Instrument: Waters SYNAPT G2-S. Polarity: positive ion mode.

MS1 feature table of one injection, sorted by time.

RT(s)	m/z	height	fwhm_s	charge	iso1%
36	157.133	8.4e3	14	-	-
39	353.116	1.3e4	9	-	-
39	175.119	9.6e3	12	-	-
39	130.050	6.1e3	12	-	-
39	385.178	4.4e3	26	-	-
42	308.091	1.1e4	15	-	-
42	239.128	5.8e3	12	-	-
42	156.077	5.5e3	15	-	-
42	110.071	5.4e3	12	-	-
42	179.048	4.5e3	15	-	-
42	84.081	2.0e3	15	-	-
45	664.116	6.5e3	18	-	-
45	216.129	2.4e3	154	-	-
45	331.214	2.0e3	162	-	-
48	343.297	7.1e3	9	-	-
48	214.253	3.9e3	353	-	-
48	218.110	1.8e3	32	-	-
48	301.215	1.7e3	26	-	-
51	996.601	6.9e3	9	-	-
51	365.107	3.3e3	38	-	-
51	437.206	2.5e3	165	-	-
51	333.147	2.4e3	44	-	-
54	288.254	5.2e3	11	-	-
54	264.133	1.8e3	26	-	-
54	449.373	1.6e3	23	-	-
54	381.081	1.6e3	14	-	-
57	310.235	5.9e3	17	-	-
57	468.388	5.4e3	14	-	-
57	363.310	3.6e3	180	-	-
57	489.314	1.7e3	20	-	-
57	560.327	1.7e3	26	-	-
57	353.265	1.6e3	41	-	-
57	500.318	1.5e3	17	-	-
62	640.396	8.0e3	14	-	-
62	545.344	7.7e3	17	-	-
62	132.102	3.0e3	347	-	-
62	207.160	1.7e3	93	-	-
62	218.121	1.6e3	35	-	-
62	166.134	1.6e3	58	-	-
65	394.328	2.7e3	17	-	-
65	392.313	2.4e3	35	-	-
65	503.306	2.1e3	26	-	-
65	596.289	1.9e3	23	-	-
65	126.055	1.8e3	32	-	-
65	374.327	1.7e3	35	-	-
65	279.232	1.5e3	26	-	-
65	138.092	1.4e3	23	-	-
68	194.119	3.3e3	356	-	-
68	573.860	1.6e3	26	-	-
68	276.198	1.6e3	29	-	-
68	171.118	1.4e3	29	-	-
71	339.289	2.6e3	21	-	-
71	390.298	2.5e3	41	-	-
71	551.346	2.2e3	177	-	-
71	241.203	1.8e3	38	-	-
71	565.854	1.7e3	29	-	-
71	477.308	1.5e3	32	-	-
71	749.463	1.4e3	20	-	-
74	767.393	1.0e4	15	-	-
74	184.074	7.5e3	76	-	-
74	437.314	6.4e3	12	-	-
74	421.341	5.3e3	15	-	-
74	719.445	2.2e3	41	-	-
74	952.577	1.9e3	38	-	-
74	135.044	1.5e3	29	-	-
77	231.251	1.7e3	46	-	-
77	109.076	1.6e3	55	-	-
77	195.134	1.6e3	35	-	-
77	442.192	1.6e3	41	-	-
77	526.886	1.5e3	29	-	-
80	512.415	5.5e3	23	-	-
80	556.442	4.1e3	23	-	-
80	168.048	2.2e3	142	-	-
80	176.092	2.0e3	18	-	-
80	503.329	1.7e3	46	-	-
80	864.527	1.4e3	18	-	-
83	620.229	2.8e3	69	-	-
83	139.050	2.2e3	151	-	-
86	341.305	6.6e3	11	-	-
86	125.986	2.0e3	110	-	-
91	104.071	1.9e3	75	-	-
94	526.431	2.9e3	41	-	-
94	719.947	2.2e3	49	-	-
94	1024.621	1.6e3	104	-	-
97	383.276	8.8e3	26	-	-
97	161.132	1.5e3	26	-	-
100	121.966	2.4e3	145	-	-
103	211.110	2.1e3	162	-	-
103	112.096	1.7e3	75	-	-
103	124.076	1.5e3	15	-	-
103	662.416	1.5e3	29	-	-
106	104.107	1.0e4	12	-	-
106	587.868	2.5e3	177	-	-
109	400.379	1.2e4	12	-	-
109	584.473	4.0e3	70	-	-
109	516.300	2.3e3	29	-	-
109	222.113	1.6e3	49	-	-
112	540.447	4.2e3	23	-	-
112	121.040	2.8e3	171	-	-
112	169.117	2.2e3	154	-	-
112	182.063	2.1e3	151	-	-
112	519.040	1.9e3	70	-	-
115	372.347	7.9e3	14	-	-
115	129.102	2.1e3	125	-	-
115	848.516	1.8e3	84	-	-
120	313.273	1.8e3	40	-	-
120	303.232	1.7e3	20	-	-
120	352.103	1.7e3	84	-	-
120	253.143	1.7e3	32	-	-
123	876.661	2.4e3	84	-	-
123	225.179	2.0e3	157	-	-
123	517.312	1.9e3	38	-	-
123	565.855	1.8e3	38	-	-
126	519.375	1.9e3	35	-	-
129	170.129	1.8e3	122	-	-
129	118.123	1.8e3	81	-	-
129	1084.657	1.7e3	81	-	-
132	109.076	1.7e3	47	-	-
135	166.134	1.8e3	21	-	-
135	231.251	1.6e3	26	-	-
135	546.398	1.6e3	58	-	-
138	678.474	1.8e3	35	-	-
138	452.850	1.7e3	20	-	-
141	167.118	1.9e3	95	-	-
144	114.111	2.3e3	162	-	-
144	727.951	2.1e3	119	-	-
144	195.149	2.1e3	157	-	-
144	634.449	1.7e3	41	-	-
144	577.367	1.6e3	29	-	-
144	469.356	1.6e3	43	-	-
144	600.468	1.5e3	40	-	-
144	534.388	1.5e3	35	-	-
149	105.954	2.4e3	152	-	-
149	836.591	2.0e3	23	-	-
149	171.118	1.8e3	70	-	-
149	740.463	1.7e3	40	-	-
152	700.556	3.7e3	171	-	-
152	195.134	1.6e3	32	-	-
155	656.530	4.9e3	17	-	-
155	103.956	4.2e3	753	-	-
155	1009.743	1.7e3	35	-	-
158	612.504	5.2e3	20	-	-
158	355.221	2.0e3	87	-	-
161	312.167	1.8e3	23	-	-
164	328.176	1.9e3	154	-	-
164	1141.822	1.6e3	26	-	-
167	407.336	1.8e3	49	-	-
167	277.216	1.6e3	20	-	-
167	661.958	1.5e3	26	-	-
170	444.440	4.1e3	20	-	-
173	519.389	2.8e3	78	-	-
173	1053.771	1.8e3	73	-	-
181	565.855	2.3e3	52	-	-
181	133.102	2.1e3	162	-	-
184	517.312	1.7e3	44	-	-
187	858.098	1.7e3	15	-	-
187	289.253	1.6e3	75	-	-
190	303.232	1.9e3	47	-	-
196	496.420	1.8e3	35	-	-
199	647.934	3.1e3	133	-	-
199	74.097	2.3e3	174	-	-
202	368.425	1.3e4	93	-	-
207	705.939	2.5e3	187	-	-
207	267.172	2.5e3	315	-	-
207	595.873	2.4e3	174	-	-
207	546.396	2.3e3	20	-	-
207	727.951	2.2e3	23	-	-
207	601.876	2.1e3	35	-	-
210	661.912	3.2e3	312	-	-
210	639.900	2.9e3	312	-	-
210	660.439	2.8e3	338	-	-
210	952.577	2.7e3	136	-	-
210	570.913	2.4e3	55	-	-
210	1040.631	2.4e3	162	-	-
210	908.551	2.3e3	177	-	-
210	749.463	2.1e3	52	-	-
213	573.359	3.5e3	353	-	-
213	533.385	2.8e3	347	-	-
213	465.341	2.7e3	212	-	-
213	139.087	2.7e3	180	-	-
213	302.248	2.4e3	191	-	-
213	892.541	2.1e3	171	-	-
213	740.463	2.0e3	29	-	-
213	980.594	2.0e3	168	-	-
213	1024.619	2.0e3	23	-	-
216	682.998	6.0e3	151	-	-
216	513.386	5.7e3	235	2	54
216	705.437	3.3e3	353	-	-
216	857.598	3.0e3	133	2	95
216	341.265	2.4e3	296	-	-
216	316.264	2.2e3	184	-	-
216	646.971	2.1e3	26	-	-
219	579.928	1.0e4	195	2	45
219	496.876	6.2e3	159	-	-
219	562.915	6.1e3	130	2	79
219	584.929	6.0e3	133	2	75
219	505.891	5.9e3	107	-	-
219	647.934	4.4e3	87	2	87
219	836.088	4.3e3	116	-	-
219	1184.846	3.2e3	277	1	75
219	771.051	3.0e3	78	-	-
219	1101.729	2.8e3	61	-	-
219	584.473	2.7e3	105	-	-
219	1141.822	2.4e3	46	-	-
219	634.449	2.4e3	44	-	-
219	661.958	2.3e3	66	2	105
219	135.044	2.3e3	160	-	-
219	482.861	2.3e3	41	-	-
219	496.420	2.2e3	38	-	-
222	623.953	1.3e4	270	-	-
222	557.413	1.2e4	276	-	-
222	535.400	9.1e3	276	1	27
222	993.749	7.5e3	127	1	41
222	1169.854	6.9e3	125	-	-
222	861.671	6.7e3	136	-	-
222	483.372	5.9e3	187	2	43
222	474.863	4.8e3	136	-	-
222	541.404	4.7e3	148	-	-
222	713.973	3.9e3	151	-	-
222	594.946	3.5e3	174	-	-
222	603.908	3.2e3	174	-	-
222	756.535	3.0e3	145	-	-
222	519.042	3.0e3	148	-	-
222	452.850	2.9e3	99	-	-
222	441.327	2.6e3	69	-	-
222	548.727	2.6e3	134	-	-
222	1057.703	2.4e3	69	-	-
222	757.999	2.4e3	73	-	-
222	416.373	2.3e3	183	-	-
225	458.274	1.4e4	194	-	-
225	948.720	1.3e4	131	-	-
225	1036.772	1.3e4	137	-	-
225	1124.825	1.1e4	134	1	66
225	813.573	8.0e3	160	1	53
225	1081.801	7.4e3	116	1	39
225	415.272	5.0e3	283	-	-
225	744.582	3.6e3	203	-	-
225	596.509	3.5e3	128	-	-
225	254.248	2.7e3	32	-	-
225	1189.783	2.6e3	69	-	-
225	1097.796	2.5e3	90	-	-
225	1145.756	2.4e3	64	-	-
225	350.303	2.4e3	70	-	-
225	800.059	2.3e3	38	-	-
225	289.253	2.2e3	134	-	-
225	969.651	2.2e3	17	-	-
225	255.232	2.0e3	34	-	-
228	419.315	1.4e4	148	-	-
228	904.693	1.3e4	127	-	-
228	275.164	1.0e4	203	-	-
228	360.324	5.0e3	99	-	-
228	788.609	4.8e3	192	1	43
228	519.387	4.7e3	139	-	-
228	777.544	4.7e3	125	2	77
228	529.371	4.5e3	309	-	-
228	497.378	4.2e3	145	-	-
228	85.101	3.9e3	209	-	-
228	251.047	3.7e3	364	-	-
228	692.463	3.5e3	289	-	-
228	293.174	3.5e3	222	-	-
228	906.687	3.4e3	410	-	-
228	455.337	3.3e3	162	-	-
228	609.281	3.1e3	251	-	-
228	526.887	3.0e3	160	-	-
228	150.027	2.8e3	145	-	-
228	353.266	2.7e3	186	-	-
228	104.071	2.6e3	116	-	-
228	319.226	2.6e3	305	-	-
228	568.477	2.6e3	90	-	-
228	493.349	2.6e3	96	-	-
228	612.504	2.6e3	87	-	-
228	339.289	2.5e3	69	-	-
228	1053.770	2.5e3	41	-	-
228	877.665	2.5e3	78	-	-
228	504.366	2.5e3	72	-	-
228	312.168	2.3e3	96	-	-
228	333.146	2.3e3	235	-	-
228	517.313	2.2e3	29	-	-
228	303.232	2.2e3	29	-	-
231	992.745	1.4e4	111	-	-
231	791.560	1.3e4	157	2	89
231	1168.851	1.1e4	113	-	-
231	728.588	7.5e3	136	1	42
231	535.901	4.6e3	192	-	-
231	385.235	3.4e3	264	-	-
231	491.373	3.4e3	264	-	-
231	604.410	3.0e3	219	-	-
231	509.325	2.6e3	116	-	-
231	696.437	2.6e3	283	-	-
231	639.946	2.3e3	55	-	-
236	748.537	1.1e4	137	-	-
236	1096.793	4.6e3	139	-	-
236	628.955	4.3e3	206	2	75
236	832.635	4.2e3	186	1	50
236	625.921	3.9e3	186	2	75
236	650.968	3.7e3	119	2	95
236	392.289	3.2e3	244	-	-
236	735.986	3.2e3	148	2	88
236	504.874	2.8e3	119	-	-
236	226.180	2.5e3	331	-	-
236	198.185	2.4e3	157	-	-
236	74.097	2.3e3	130	-	-
236	758.501	2.3e3	47	-	-
239	430.244	1.3e4	302	-	-
239	557.915	6.7e3	321	2	51
239	431.241	5.7e3	267	-	-
239	691.960	4.7e3	184	-	-
239	669.947	4.4e3	180	-	-
239	420.318	4.2e3	145	-	-
239	351.254	3.9e3	785	-	-
239	799.559	3.8e3	166	-	-
239	1140.819	3.7e3	183	-	-
239	533.717	3.3e3	140	3	81
239	581.895	3.1e3	107	-	-
239	475.365	3.0e3	154	-	-
239	513.367	2.7e3	95	-	-
239	672.981	2.6e3	72	-	-
239	836.589	2.5e3	76	-	-
239	563.069	2.3e3	47	-	-
239	524.452	2.3e3	34	-	-
239	460.277	2.2e3	93	-	-
242	1080.798	1.3e4	131	-	-
242	505.389	1.0e4	142	-	-
242	393.299	9.4e3	293	-	-
242	540.902	7.1e3	116	-	-
242	616.959	4.5e3	145	-	-
242	1126.830	2.8e3	136	-	-
242	965.717	2.5e3	131	-	-
242	921.691	2.4e3	84	-	-
242	151.097	2.4e3	297	-	-
242	481.298	2.1e3	26	-	-
245	860.666	1.3e4	139	-	-
245	816.641	1.1e4	136	-	-
245	949.723	7.4e3	119	1	36
245	518.889	7.3e3	125	-	-
245	814.074	6.7e3	139	-	-
245	876.662	4.6e3	203	-	-
245	433.331	4.0e3	191	-	-
245	276.169	3.5e3	408	-	-
245	421.334	3.1e3	216	-	-
245	552.483	2.9e3	108	-	-
245	1170.856	2.7e3	90	-	-
245	661.484	2.3e3	72	-	-
245	195.149	2.3e3	139	-	-
248	772.614	8.9e3	142	1	46
248	1037.775	7.5e3	142	1	36
248	606.942	4.6e3	165	2	81
248	548.393	3.2e3	197	-	-
248	1013.675	2.7e3	87	-	-
248	1009.744	2.6e3	78	-	-
248	705.512	2.2e3	21	-	-
248	793.065	2.2e3	15	-	-
251	727.025	5.2e3	148	-	-
251	673.485	3.5e3	168	-	-
254	456.316	6.0e3	145	-	-
254	749.038	3.9e3	154	-	-
254	740.463	3.9e3	53	-	-
254	670.448	3.6e3	270	-	-
254	741.460	3.1e3	344	-	-
254	427.283	3.1e3	222	-	-
254	261.148	2.8e3	216	-	-
254	139.087	2.5e3	125	-	-
254	634.449	2.1e3	32	-	-
257	503.309	2.5e3	200	-	-
257	242.284	2.4e3	328	-	-
257	241.203	2.3e3	81	-	-
257	545.344	2.2e3	177	-	-
257	163.149	1.9e3	23	-	-
260	774.565	7.2e3	26	-	-
260	706.486	2.3e3	67	-	-
260	95.086	2.3e3	209	-	-
260	969.650	1.9e3	26	-	-
265	817.644	5.5e3	136	-	-
265	195.123	3.0e3	370	-	-
265	141.164	2.8e3	116	-	-
268	459.276	6.6e3	241	-	-
268	528.405	4.1e3	189	-	-
271	394.302	2.7e3	209	-	-
271	685.565	2.5e3	78	-	-
271	471.332	2.0e3	113	-	-
271	601.876	2.0e3	35	-	-
274	471.287	1.1e4	165	-	-
274	337.274	5.2e3	24	-	-
274	640.535	4.4e3	125	-	-
274	587.868	2.6e3	163	-	-
274	289.179	2.5e3	113	-	-
274	506.392	2.5e3	90	-	-
274	719.947	2.2e3	113	-	-
277	798.563	5.4e3	12	-	-
277	254.248	2.2e3	70	-	-
277	331.215	2.1e3	38	-	-
277	516.302	1.9e3	32	-	-
280	447.404	2.3e3	87	-	-
280	407.336	2.1e3	44	-	-
280	169.117	2.0e3	21	-	-
280	663.452	2.0e3	84	-	-
280	226.216	1.9e3	29	-	-
283	472.321	2.7e3	350	-	-
283	824.575	2.4e3	23	-	-
283	604.355	2.2e3	341	-	-
